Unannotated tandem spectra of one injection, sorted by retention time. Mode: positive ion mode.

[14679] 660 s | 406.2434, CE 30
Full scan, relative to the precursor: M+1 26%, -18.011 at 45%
52.1369/677,
54.1645/762,
88.1118/1000,
171.6873/789,
198.1886/722,
261.6529/930,
299.7315/804

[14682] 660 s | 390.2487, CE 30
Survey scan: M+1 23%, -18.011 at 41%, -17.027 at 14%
71.0854/138,
99.9535/128,
149.0231/1000,
221.8061/145

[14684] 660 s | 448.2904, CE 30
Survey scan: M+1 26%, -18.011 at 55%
88.1121/1000,
106.4358/326,
158.7599/407,
308.8940/317

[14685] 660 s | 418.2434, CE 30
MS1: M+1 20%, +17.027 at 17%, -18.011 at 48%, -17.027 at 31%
55.7183/555,
62.1316/551,
64.9230/583,
72.1534/543,
84.3727/551,
87.6901/480,
88.1120/1000,
116.2574/678,
117.5032/588,
139.2269/489,
194.0658/608

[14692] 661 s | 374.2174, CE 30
57.9379/788,
75.4551/711,
88.1117/1000,
107.0509/720,
120.6684/774,
322.4396/875

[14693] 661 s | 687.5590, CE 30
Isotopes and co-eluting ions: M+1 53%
93.7973/41,
102.1275/1000,
125.4406/39,
141.0687/44,
198.9712/42

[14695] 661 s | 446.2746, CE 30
88.1115/1000,
135.4636/471,
215.9397/482,
224.5661/520

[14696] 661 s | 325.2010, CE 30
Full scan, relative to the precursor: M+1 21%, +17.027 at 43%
69.0393/863,
101.8627/858,
191.9458/775,
220.7764/987,
245.2498/925,
246.1328/1000,
254.3109/797

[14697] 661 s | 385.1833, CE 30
82.0017/862,
97.0647/788,
109.0647/1000,
158.1080/750,
193.1234/839,
232.1752/778

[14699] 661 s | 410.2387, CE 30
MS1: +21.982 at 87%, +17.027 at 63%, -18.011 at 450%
52.4264/606,
53.0461/614,
78.2593/779,
101.0350/690,
199.0723/663,
225.3189/1000,
235.6320/694,
299.4491/788

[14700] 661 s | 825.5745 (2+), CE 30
184.0728/1000,
185.0764/106,
186.0778/65,
301.4588/49,
475.9757/52,
526.3325/55,
647.5041/82,
659.5001/67,
718.1931/59,
771.4907/82,
830.5645/96,
842.5810/56

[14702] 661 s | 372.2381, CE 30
88.1119/1000,
129.0531/650,
184.1637/711,
232.0625/764,
255.1703/604

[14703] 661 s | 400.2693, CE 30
88.1120/891,
102.1281/1000,
198.1071/770,
198.9812/687,
291.2690/736,
361.2626/831

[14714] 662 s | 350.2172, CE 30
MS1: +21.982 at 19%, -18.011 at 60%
61.6174/977,
76.1907/916,
95.4582/1000,
108.2281/914,
151.3656/919

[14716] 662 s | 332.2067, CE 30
60.2225/680,
72.1590/1000,
88.1122/663,
186.9876/754,
261.6760/739,
262.0750/727

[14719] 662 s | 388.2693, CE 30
57.8284/476,
72.4009/468,
74.8465/433,
88.1122/1000,
248.0618/460,
327.5704/405

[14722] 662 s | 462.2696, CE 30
63.0751/767,
88.1118/1000,
93.9772/880,
102.1281/922,
233.0222/806,
343.1676/872

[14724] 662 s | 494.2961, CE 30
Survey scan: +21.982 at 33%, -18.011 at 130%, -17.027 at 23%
66.0237/1000,
66.0978/781,
157.0865/794,
221.7464/819,
462.5479/917

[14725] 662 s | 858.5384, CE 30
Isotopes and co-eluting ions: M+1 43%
102.9577/202,
162.9563/1000,
262.9770/222,
383.2464/195,
478.2141/198,
514.3946/223,
799.4714/888

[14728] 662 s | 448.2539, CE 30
88.1121/1000,
168.0466/310,
189.0103/325,
227.9004/301

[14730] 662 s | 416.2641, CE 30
58.9766/575,
63.2265/692,
73.7635/673,
79.7178/639,
81.1317/617,
88.1121/1000,
100.3316/642,
208.5831/615,
365.8076/599

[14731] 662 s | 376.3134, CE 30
68.6991/700,
75.5991/720,
90.0480/680,
101.3215/831,
145.8370/725,
184.4070/1000

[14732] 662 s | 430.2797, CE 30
50.2817/565,
50.7633/521,
88.1118/1000,
180.0120/603,
196.6721/620,
341.1792/970

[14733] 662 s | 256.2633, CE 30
69.0642/175,
111.0443/154,
114.8533/165,
256.2635/1000

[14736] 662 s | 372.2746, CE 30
88.1117/1000,
280.0733/470,
284.1866/540

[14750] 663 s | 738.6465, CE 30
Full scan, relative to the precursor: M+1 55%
86.0965/55,
87.0020/35,
102.0960/35,
169.8502/35,
184.0732/1000,
371.7851/35

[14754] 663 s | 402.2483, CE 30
50.9044/971,
99.0435/946,
99.1236/1000,
225.1180/992,
289.2991/981

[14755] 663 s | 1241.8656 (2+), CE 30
184.0732/1000,
203.1631/41,
518.3622/126,
524.3148/175,
591.8467/47,
659.5011/355,
660.5091/126,
747.6357/47,
783.5010/202,
784.4996/114,
820.5809/64,
821.5863/56,
842.5646/228,
843.5679/131,
1860.9276/52

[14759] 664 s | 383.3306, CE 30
52.5387/212,
62.5623/223,
63.9617/219,
64.7736/235,
75.2335/213,
75.7107/267,
278.8281/253,
331.4597/239,
383.3290/1000

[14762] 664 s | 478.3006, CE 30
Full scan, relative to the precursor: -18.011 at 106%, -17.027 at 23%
88.1119/1000,
247.9673/365,
304.3692/295,
369.8209/260

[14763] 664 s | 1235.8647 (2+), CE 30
184.0732/1000,
204.2828/89,
375.2684/91,
466.6320/89,
524.3147/163,
647.5002/142,
651.7288/94,
659.5033/223,
783.4974/160,
820.5897/139,
843.5721/156

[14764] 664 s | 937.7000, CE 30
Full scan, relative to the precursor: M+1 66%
158.0126/32,
184.0731/1000,
276.9930/35,
300.0128/83,
301.0118/101,
425.5217/36,
508.2192/34,
518.3603/80,
524.3135/130,
813.1749/44,
820.5891/50

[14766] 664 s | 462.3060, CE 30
237.0505/771,
247.9908/636,
274.0287/1000,
452.0329/690

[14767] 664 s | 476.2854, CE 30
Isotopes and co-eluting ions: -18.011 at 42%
59.9794/725,
79.8918/695,
97.0646/1000,
171.1481/822,
313.2775/860,
369.1657/768

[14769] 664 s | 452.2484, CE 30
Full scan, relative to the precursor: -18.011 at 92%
89.0597/1000,
251.0842/677,
294.2822/668,
384.8716/623

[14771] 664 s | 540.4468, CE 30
88.1115/616,
89.0597/824,
90.9773/587,
104.9090/559,
122.1184/583,
133.0858/1000,
429.8735/491

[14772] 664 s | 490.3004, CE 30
88.1122/762,
124.1735/684,
180.6351/736,
207.6663/920,
297.8212/800,
327.8952/1000

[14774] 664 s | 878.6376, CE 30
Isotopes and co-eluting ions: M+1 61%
124.9995/16,
184.0732/1000,
185.0764/16,
820.5845/65

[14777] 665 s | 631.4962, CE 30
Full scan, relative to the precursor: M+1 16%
101.1411/151,
474.3125/1000,
530.3760/677,
586.4401/525

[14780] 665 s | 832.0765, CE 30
95.0854/30,
124.9995/49,
125.9536/29,
132.9533/29,
146.9816/382,
184.0521/40,
184.0732/1000,
185.0775/32,
425.4378/27,
518.3654/61,
524.3149/160,
626.5242/57,
647.5043/58,
648.5041/295,
649.5107/54,
659.4979/242,
660.5026/112,
732.7477/31,
772.4859/65,
773.5140/35,
783.4943/87,
784.5045/31

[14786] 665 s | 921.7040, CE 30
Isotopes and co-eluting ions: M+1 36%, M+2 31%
105.1759/304,
106.9668/336,
116.9536/302,
121.4653/352,
132.6120/308,
184.0732/1000

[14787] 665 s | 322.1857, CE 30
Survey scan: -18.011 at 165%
64.1105/767,
65.6678/800,
76.0696/960,
184.3046/1000,
275.3903/796

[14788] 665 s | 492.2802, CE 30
65.8520/1000,
83.6101/766,
101.8899/845,
217.7149/738,
236.2909/938,
274.9550/874

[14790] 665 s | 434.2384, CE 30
101.0102/905,
154.8543/844,
225.9881/1000,
277.8802/924

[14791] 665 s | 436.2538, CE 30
75.0556/458,
93.9796/436,
132.0179/368,
149.0235/1000

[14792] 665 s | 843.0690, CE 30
91.0540/14,
93.0696/12,
95.0856/21,
109.1010/16,
117.0695/12,
119.0854/11,
121.1009/13,
131.0856/11,
146.9816/681,
147.9852/11,
353.3041/78,
354.3091/16,
481.2674/17,
487.2206/37,
488.2220/13,
518.3555/12,
637.5186/100,
638.5212/50,
659.5005/1000,
660.5040/471,
783.4923/306,
784.4952/151

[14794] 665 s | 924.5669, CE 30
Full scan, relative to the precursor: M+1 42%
146.9821/233,
184.0728/208,
339.8153/79,
659.5013/1000,
660.5138/112,
783.4929/354,
842.5714/406,
907.5228/89,
910.5861/109

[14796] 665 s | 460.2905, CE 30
66.8820/941,
102.8668/949,
159.0646/1000,
168.8218/935,
214.7956/915,
332.9604/898,
366.8745/888

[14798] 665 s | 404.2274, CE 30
50.6284/544,
61.3748/504,
88.1115/1000,
182.6684/508,
261.3156/618

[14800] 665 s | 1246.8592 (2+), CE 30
184.0733/413,
185.2009/292,
216.0253/259,
647.5005/425,
659.5024/1000,
660.5013/427,
741.8649/279,
771.4924/331,
783.5005/515,
830.5701/546,
842.5684/548,
843.5710/380,
1172.9756/260,
1327.1125/295

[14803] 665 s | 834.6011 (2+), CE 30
184.0732/1000,
185.0771/261,
250.9732/189,
300.9548/180,
1137.7617/168,
1302.6443/193

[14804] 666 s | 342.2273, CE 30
54.2993/844,
75.1766/847,
88.1123/791,
169.5574/858,
248.1390/1000

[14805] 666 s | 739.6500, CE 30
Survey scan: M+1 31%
184.0730/1000,
185.0760/101,
569.1966/55,
599.5022/453,
704.5667/60

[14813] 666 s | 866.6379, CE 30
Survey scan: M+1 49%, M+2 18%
184.0730/1000,
374.4389/52,
431.0962/52,
547.3813/63

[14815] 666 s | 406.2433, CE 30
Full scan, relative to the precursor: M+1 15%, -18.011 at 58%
67.6725/765,
88.1120/1000,
93.2916/686,
105.7012/741,
111.0275/656,
112.7858/734,
160.5900/709,
264.8112/756

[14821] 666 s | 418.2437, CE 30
50.6464/1000,
79.5269/905,
86.4675/841,
104.3288/924

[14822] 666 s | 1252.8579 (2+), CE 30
184.0731/85,
248.3661/41,
295.0121/43,
353.3051/60,
637.5276/113,
659.4994/1000,
660.5059/361,
661.5118/103,
783.4958/496,
784.4927/227,
785.5040/73,
842.5654/791,
843.5728/321,
1866.2683/52

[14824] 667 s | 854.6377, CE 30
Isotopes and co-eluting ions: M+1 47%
170.9051/73,
184.0731/1000,
461.9231/69,
468.9299/72,
796.5775/83

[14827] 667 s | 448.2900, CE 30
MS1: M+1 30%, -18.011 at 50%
74.8211/376,
80.6580/462,
86.4869/330,
88.1119/1000,
120.1736/354,
184.4285/365,
215.6734/335,
356.7397/374

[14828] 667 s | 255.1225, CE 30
94.0200/850,
112.0090/986,
130.0407/922,
195.1378/1000

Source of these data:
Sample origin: Caenorhabditis elegans
Instrument: Thermo Orbitrap ID-X Tribrid
Medium: NGM plates with OP50, 51 mM NaCl
Method: positive mode lipidomics, C18
Genotype: osm-8(dr170) mutant
Time: day 1 adult
Material: whole worms (day 1 adults)
Sample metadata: sample source: C.Elegans tissue
Project: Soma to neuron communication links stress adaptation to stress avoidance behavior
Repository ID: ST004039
